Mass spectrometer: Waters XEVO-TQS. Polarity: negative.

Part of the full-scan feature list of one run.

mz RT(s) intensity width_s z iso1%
325.409 385 7.2e5 18 - -
256.078 387 1.2e6 29 - -
179.831 387 1.1e6 32 - -
168.755 387 1.0e6 11 - -
252.941 387 9.6e5 24 - -
154.862 387 8.7e5 11 - -
478.787 390 1.5e6 50 - -
284.182 390 1.2e6 29 - -
116.448 390 1.1e6 92 - -
498.311 390 1.1e6 50 - -
173.364 390 1.0e6 26 - -
293.273 390 9.0e5 16 - -
59.979 390 7.6e5 24 - -
165.490 393 1.5e6 79 - -
114.464 393 1.4e6 95 - -
283.734 393 1.3e6 40 - -
194.555 393 1.1e6 26 - -
123.619 393 7.7e5 29 - -
115.232 395 1.8e6 50 - -
478.659 395 1.7e6 53 - -
498.695 395 1.3e6 90 - -
136.040 395 1.1e6 18 - -
135.719 395 9.8e5 18 - -
269.138 395 7.8e5 21 - -
217.923 395 7.6e5 18 - -
137.256 398 2.1e6 16 - -
175.221 398 2.1e6 58 - -
311.326 398 1.2e6 24 - -
174.645 398 1.2e6 40 - -
137.000 401 2.0e6 26 - -
146.987 401 1.7e6 29 - -
174.581 401 1.5e6 37 - -
146.667 401 1.5e6 69 - -
264.657 401 1.3e6 24 - -
180.215 401 1.2e6 37 - -
253.326 401 1.2e6 24 - -
498.951 401 1.2e6 34 - -
256.206 401 9.1e5 18 - -
136.872 403 2.0e6 29 - -
119.073 403 2.0e6 26 - -
